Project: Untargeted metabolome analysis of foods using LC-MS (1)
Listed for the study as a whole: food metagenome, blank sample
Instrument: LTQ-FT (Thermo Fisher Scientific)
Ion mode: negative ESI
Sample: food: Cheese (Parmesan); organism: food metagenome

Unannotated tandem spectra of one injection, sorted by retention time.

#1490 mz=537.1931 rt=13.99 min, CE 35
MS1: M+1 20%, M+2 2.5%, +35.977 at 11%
very strong:
344.8818 449.0214
strong:
219.9982 221.0662 345.9319 347.1023 447.0236 448.0493 503.3793
medium:
221.9439 226.0640 227.1462 326.7723 328.7891 388.1706 407.7533 410.0176 421.3977 440.2949 478.9811 501.0969 502.6656 520.1014
weak:
208.8769 246.0910 266.8780 291.8492 325.0931 363.2074 389.0508 405.2418 422.3433 471.0176 481.1974 481.8251 495.1707

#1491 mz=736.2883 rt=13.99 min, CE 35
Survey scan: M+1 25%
very strong:
288.1535
weak:
689.8738

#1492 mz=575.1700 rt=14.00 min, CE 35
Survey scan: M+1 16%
very strong:
538.9025
strong:
506.4984 516.5345 528.8356 536.7034
medium:
424.0793 442.8306 443.8838 456.3527 459.2161 462.8131 498.8806 500.6539 517.6231
weak:
266.9079 268.8138 270.8534 272.7348 332.8124 361.9739 366.2401 384.2778 386.2658 388.9023 421.4871 445.9130 448.7769 454.2217 457.0237 459.9171 484.3490 485.2269 495.2316 537.8272 539.9211 556.6059

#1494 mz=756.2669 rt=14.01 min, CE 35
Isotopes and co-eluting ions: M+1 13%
very strong:
719.9694
strong:
666.0234 720.6089
medium:
559.3375 587.8737 625.0021 640.1221 655.3524 698.3462 709.8175 718.0092 738.2974
weak:
348.0951 460.7999 472.0588 509.2670 510.7878 549.7894 553.6871 574.4470 588.8790 594.9284 597.2469 604.0529 605.8315 609.1297 622.0308 622.9999 624.3012 628.1251 640.8527 650.6036 668.7296 696.1227 724.4672 725.7625

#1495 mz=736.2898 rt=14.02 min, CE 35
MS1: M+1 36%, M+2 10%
very strong:
288.1086
medium:
699.9310
weak:
618.6888 619.9618 678.1769 690.0032 698.3149

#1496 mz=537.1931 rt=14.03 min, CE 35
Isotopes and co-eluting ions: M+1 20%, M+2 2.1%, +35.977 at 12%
very strong:
222.2271 347.0869 448.9235 492.9255
strong:
185.0520 244.2153 303.8544 394.2518 448.0182 481.5150 501.6895 502.9726
medium:
220.2118 303.1971 365.9979 389.0115 422.2732 423.8356 522.1345

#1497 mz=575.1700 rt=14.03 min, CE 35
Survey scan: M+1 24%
very strong:
268.8809 442.7227 500.7415 506.7503 516.5324 529.0052 538.6965
strong:
443.9114 446.7558 456.6678 458.8957 514.9634 517.4191 529.9861 537.1674 539.3698 556.4365 557.3457
medium:
322.9584 326.7426 328.7283 355.6675 364.1526 378.8611 421.4742 439.1504 441.7490 457.8677 460.2556 462.7364 468.9907 484.5015 531.3460 541.3970
weak:
354.9160 431.9816

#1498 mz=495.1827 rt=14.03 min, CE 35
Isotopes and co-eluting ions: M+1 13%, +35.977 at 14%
very strong:
394.2203
strong:
219.9579 345.1380 379.1741 404.9639
medium:
266.8392 313.2248 344.4268 380.1960 382.8573 458.9514
weak:
153.9485 160.1142 184.0622 185.8850 201.8870 262.7305 268.8309 284.8134 323.1008 324.9282 334.1975 362.0130 364.0363 366.0561 376.8858 386.7686 431.2594 434.7795 437.1721 449.0020 450.8158 457.1858 476.3816 477.3058

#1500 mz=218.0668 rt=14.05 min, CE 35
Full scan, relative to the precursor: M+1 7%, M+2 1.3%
very strong:
201.0466
strong:
127.9880 128.9652 200.0243
weak:
89.9399 147.0309 170.9916 174.0120 174.9783

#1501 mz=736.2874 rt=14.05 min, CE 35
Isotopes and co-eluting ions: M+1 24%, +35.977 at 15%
very strong:
288.2437
medium:
620.1210 699.8161
weak:
604.9569 617.3967 678.1370 697.6561 698.5297 701.0430

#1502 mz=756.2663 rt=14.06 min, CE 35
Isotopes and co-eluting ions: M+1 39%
very strong:
720.2458
strong:
655.1743 719.3666
medium:
559.5314 625.0010 626.8293 643.9562 666.2403 687.6566 697.7299 718.0510 751.1702
weak:
270.8377 496.0196 511.0700 530.0060 546.9623 574.1021 589.5670 595.1320 605.0406 607.0381 625.7133 630.3417 638.5534 639.6877 641.6652 684.1568 689.9595 694.3274 709.9254 737.3957 738.6406

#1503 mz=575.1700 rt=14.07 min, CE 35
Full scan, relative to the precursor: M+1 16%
very strong:
500.5764 506.6569 516.4264 537.0283
strong:
444.0940 517.1517 528.8022 538.9071
medium:
270.9447 423.9742 442.7406 456.3884 457.0604 459.0102 459.9405 462.7066 485.0826 531.3298 537.9468 539.5150 556.1456
weak:
210.9158 273.0604 341.1909 362.0270 366.0289 401.1360 416.3929 438.9492 446.9750 449.1584 464.2526 472.3666 490.9768 498.8195 557.0768

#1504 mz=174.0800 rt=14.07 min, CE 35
very strong:
155.9527
strong:
83.9136 130.0423
medium:
87.9407 101.9519
weak:
86.0188 111.9528

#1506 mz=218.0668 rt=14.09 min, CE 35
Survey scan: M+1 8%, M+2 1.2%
very strong:
201.0894
strong:
127.9283 129.0349 199.9746
weak:
88.8771 89.9147 147.0099 175.0911

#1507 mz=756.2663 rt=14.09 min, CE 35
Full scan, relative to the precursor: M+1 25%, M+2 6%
very strong:
720.1170
medium:
609.8554 624.8747 637.8835 655.1091 665.8538 717.8459
weak:
559.3254 604.5038 623.9577 626.9854 628.0616 630.1166 637.2352 638.7267 640.2143 643.6903 644.6067 686.2238 698.0333 698.8165 709.5149 711.0018 719.2468 737.4147 738.1864 739.3644

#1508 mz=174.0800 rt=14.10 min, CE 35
very strong:
156.0549
strong:
83.9051 130.0302
medium:
87.9568 101.9948
weak:
85.9514 111.9770

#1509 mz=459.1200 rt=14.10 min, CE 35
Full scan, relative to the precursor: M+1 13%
very strong:
218.1080
medium:
240.1443 330.0134
weak:
200.0670 222.1327 326.7806 441.2282

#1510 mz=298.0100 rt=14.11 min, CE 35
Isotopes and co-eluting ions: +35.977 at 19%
very strong:
240.0610 279.9871
strong:
208.0206
medium:
185.9556 222.0773

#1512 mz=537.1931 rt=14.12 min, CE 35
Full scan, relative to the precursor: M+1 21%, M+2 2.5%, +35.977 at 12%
very strong:
344.9594 446.8341
strong:
219.8911
medium:
226.0705 346.1238 420.0107 436.2452 447.9740
weak:
184.1170 202.0166 220.8553 243.7834 326.8795 387.1414 388.2072 409.1373 417.8685 421.1617 421.7698 437.1800 477.6517 499.6771 502.1572

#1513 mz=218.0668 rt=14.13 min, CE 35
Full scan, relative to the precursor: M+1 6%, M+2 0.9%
very strong:
201.0513
strong:
127.9161 129.0486 199.9601
weak:
88.9098 174.1361 175.0798

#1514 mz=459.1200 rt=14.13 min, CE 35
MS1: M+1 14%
very strong:
218.0512
medium:
240.0247
weak:
200.0459 326.8287 330.1348 441.2686

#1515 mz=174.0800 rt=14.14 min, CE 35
very strong:
156.0398
strong:
83.8990 130.0799
medium:
87.9961 101.9342
weak:
85.9468

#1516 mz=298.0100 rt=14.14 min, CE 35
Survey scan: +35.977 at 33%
very strong:
240.0774 279.9796
strong:
207.9405
medium:
186.0009
weak:
222.0048

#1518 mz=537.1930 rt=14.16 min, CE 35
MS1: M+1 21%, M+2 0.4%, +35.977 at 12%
very strong:
344.9304 446.9475
strong:
219.9141 436.2303
medium:
226.1494 346.0225 387.1884 419.6972 447.9992 502.0939
weak:
201.9695 220.9180 226.9933 243.7624 266.9713 268.9308 326.7781 406.2655 421.8669 437.2805 446.2200 469.9563 477.8694 479.9053 491.9257 499.4528

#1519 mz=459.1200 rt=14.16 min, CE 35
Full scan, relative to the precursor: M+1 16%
very strong:
218.0413
medium:
240.0747
weak:
200.0598 222.1534 330.1154 441.1244

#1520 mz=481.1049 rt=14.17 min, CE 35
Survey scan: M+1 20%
very strong:
352.1028
strong:
218.1622 463.1817
medium:
391.0610
weak:
240.1223 268.7415

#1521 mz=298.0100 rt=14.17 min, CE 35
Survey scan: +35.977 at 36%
very strong:
240.0538 280.0781
strong:
207.9656
medium:
185.9482 222.1234

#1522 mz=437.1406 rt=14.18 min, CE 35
very strong:
320.9302
strong:
218.0663 266.8279 268.7963 324.9343 391.1011 419.2289
medium:
262.2878 319.0076 347.1891 369.0366 377.0918 395.3633 398.8534 401.1651
weak:
153.0279 199.1102 200.0847 200.9349 203.1133 209.1018 225.9910 232.1142 236.8503 240.1307 240.9635 242.0580 286.1362 303.3601 316.0847 317.3649 346.3911 363.4199 379.0978 380.3065 393.1486

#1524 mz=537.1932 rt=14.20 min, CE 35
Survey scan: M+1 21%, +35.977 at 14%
very strong:
344.9635
strong:
220.0006 436.1617 446.8808
medium:
220.9548 226.1357 346.1021 386.9537 419.8378 421.9448 437.2637 446.2798 447.9433
weak:
183.8861 202.0536 227.1524 243.8640 326.8119 363.8442 406.0642 418.1085 478.4833 480.0479 491.8505 500.0797 501.4295 502.2636 520.2010

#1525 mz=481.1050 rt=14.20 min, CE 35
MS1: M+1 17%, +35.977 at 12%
very strong:
218.0499 352.1356
strong:
463.2329
medium:
391.1624
weak:
199.9583 240.1320 268.8964 445.0629

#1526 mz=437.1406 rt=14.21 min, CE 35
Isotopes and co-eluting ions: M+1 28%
very strong:
320.9078
strong:
266.8483 268.9828 319.1009 324.9030
medium:
239.7924 347.1033 377.2031 378.9320 390.7383 395.2236 399.3001 400.9631 419.2714
weak:
153.0016 203.9478 208.9846 210.7918 218.1224 223.9073 225.1894 246.9385 261.0069 286.0444 291.2952 303.9412 317.3164 345.0498 376.2504 379.9334 392.6844 402.2558

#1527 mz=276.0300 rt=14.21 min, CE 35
very strong:
240.0290
strong:
218.0437
weak:
258.0131

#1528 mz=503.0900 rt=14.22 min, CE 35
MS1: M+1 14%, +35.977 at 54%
very strong:
413.2168 485.1515
strong:
442.1946
medium:
467.1425
weak:
266.8781 268.8579 270.8943 386.9375 391.1891 395.1397 414.1333 431.1592 441.1425 486.1968

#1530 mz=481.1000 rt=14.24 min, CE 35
very strong:
352.1847
strong:
218.0435 463.1738
medium:
391.2122
weak:
199.9192 240.1647

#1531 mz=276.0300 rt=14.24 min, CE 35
very strong:
240.0597
strong:
218.0125
weak:
257.9785

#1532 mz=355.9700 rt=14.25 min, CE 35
very strong:
298.0627
weak:
240.0693 338.0405

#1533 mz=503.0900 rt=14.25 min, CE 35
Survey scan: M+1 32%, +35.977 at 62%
very strong:
413.1587 485.1867
strong:
442.1376
weak:
268.9045 270.9397 384.8999 395.2480 414.0258 441.0821 459.0636 464.3150 467.2810

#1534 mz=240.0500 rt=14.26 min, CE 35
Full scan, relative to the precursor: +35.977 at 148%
very strong:
222.0240
medium:
127.9291 149.9759
weak:
168.0031 194.0855

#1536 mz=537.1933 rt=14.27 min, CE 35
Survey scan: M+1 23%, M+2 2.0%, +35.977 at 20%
very strong:
345.0396
strong:
219.9804 436.2753 446.9051
medium:
386.7923 446.2914
weak:
183.9929 202.0793 226.0896 261.9160 266.9936 268.7332 326.9678 420.8889 421.8327 477.2877 478.1920 479.0977 495.3828 501.2643 518.2567 519.2271

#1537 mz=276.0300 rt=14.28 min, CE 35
very strong:
240.1073
strong:
218.0474
weak:
258.0626
